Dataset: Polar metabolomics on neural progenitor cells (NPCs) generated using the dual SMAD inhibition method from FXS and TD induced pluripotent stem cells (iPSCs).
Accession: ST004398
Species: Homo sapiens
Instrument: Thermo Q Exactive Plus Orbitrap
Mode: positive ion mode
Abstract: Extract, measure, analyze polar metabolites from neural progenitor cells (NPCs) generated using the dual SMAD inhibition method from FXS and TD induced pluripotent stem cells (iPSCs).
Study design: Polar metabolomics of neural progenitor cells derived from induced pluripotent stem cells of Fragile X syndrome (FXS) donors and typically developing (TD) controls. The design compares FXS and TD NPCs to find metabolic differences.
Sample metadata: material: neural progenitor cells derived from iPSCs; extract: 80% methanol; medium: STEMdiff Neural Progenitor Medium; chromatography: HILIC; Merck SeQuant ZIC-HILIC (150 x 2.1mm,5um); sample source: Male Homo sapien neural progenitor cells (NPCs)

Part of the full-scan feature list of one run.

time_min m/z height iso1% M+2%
0.12 424.363 4.2e4 - -
0.17 290.269 3.8e4 - -
0.19 135.044 3.5e4 - -
0.24 482.405 3.1e4 - -
0.27 210.149 3.8e4 - -
0.27 212.106 3.4e4 - -
0.29 162.091 4.6e4 - -
0.29 140.107 4.3e4 - -
0.29 337.146 4.2e4 - -
0.29 321.264 3.2e4 - -
0.31 148.087 2.0e5 - -
0.31 206.025 9.3e4 - -
0.31 148.090 6.3e4 - -
0.31 126.128 4.7e4 - -
0.31 82.066 4.5e4 - -
0.31 84.064 4.1e4 - -
0.31 182.009 3.3e4 - -
0.34 134.071 1.8e5 - -
0.34 280.097 1.4e5 - -
0.34 409.271 1.3e5 - -
0.34 290.074 8.5e4 - -
0.34 108.064 6.9e4 - -
0.34 176.082 6.6e4 - -
0.34 154.061 5.9e4 - -
0.34 162.066 5.7e4 - -
0.34 131.064 4.9e4 - -
0.34 206.118 4.6e4 - -
0.34 155.093 4.6e4 - -
0.34 173.082 4.5e4 - -
0.34 125.090 4.4e4 - -
0.34 149.107 3.9e4 - -
0.34 130.154 3.9e4 - -
0.39 231.149 1.1e5 - -
0.39 243.120 7.4e4 - -
0.39 174.091 7.0e4 - -
0.39 257.233 6.6e4 - -
0.39 179.070 4.9e4 - -
0.39 130.123 4.9e4 - -
0.39 245.165 4.6e4 - -
0.39 215.175 4.4e4 - -
0.39 173.116 4.3e4 - -
0.41 197.154 3.9e4 - -
0.43 257.150 3.2e4 - -
0.46 425.214 4.3e4 - -
0.48 394.352 3.9e4 - -
0.48 170.081 3.6e4 - -
0.48 186.185 3.6e4 - -
0.51 171.157 5.3e4 - -
0.51 213.185 3.8e4 - -
0.53 81.070 4.8e4 - -
0.53 213.123 4.2e4 - -
0.53 228.123 3.4e4 - -
0.53 195.138 3.1e4 - -
0.53 382.876 2.9e4 - -
0.55 127.062 4.2e4 - -
0.55 153.091 4.1e4 - -
0.55 140.071 3.9e4 - -
0.55 708.511 3.9e4 - -
0.55 389.345 3.6e4 - -
0.58 400.887 4.1e4 - -
0.58 321.264 4.1e4 - -
0.60 218.154 4.0e4 - -
0.60 82.066 4.0e4 - -
0.60 482.405 3.4e4 - -
0.65 138.091 4.4e4 - -
0.67 133.097 4.5e4 - -
0.67 115.095 4.4e4 - -
0.70 252.159 4.4e4 - -
0.72 261.110 9.2e4 - -
0.72 190.122 7.2e4 - -
0.72 141.139 6.5e4 - -
0.72 131.064 6.2e4 - -
0.72 173.115 5.8e4 - -
0.72 161.071 5.5e4 - -
0.72 193.142 5.5e4 - -
0.72 130.154 5.4e4 - -
0.72 284.961 5.1e4 - -
0.72 130.164 5.0e4 - -
0.72 160.901 4.7e4 - -
0.72 112.112 4.5e4 - -
0.72 154.123 4.4e4 - -
0.72 162.091 3.9e4 - -
0.72 235.180 3.8e4 - -
0.72 195.138 3.8e4 - -
0.75 84.064 3.7e4 - -
0.77 101.071 2.5e5 - -
0.77 211.169 4.1e4 - -
0.79 136.087 3.8e5 - -
0.79 99.056 3.7e5 - -
0.79 152.082 2.7e5 - -
0.79 197.165 2.4e5 - -
0.79 126.103 1.1e5 - -
0.79 177.077 8.3e4 - -
0.79 177.106 6.7e4 - -
0.79 257.233 6.0e4 - -
0.79 171.157 5.7e4 - -
0.79 168.102 5.2e4 - -
0.79 130.164 5.1e4 - -
0.79 214.159 5.0e4 - -
0.79 115.050 4.9e4 - -
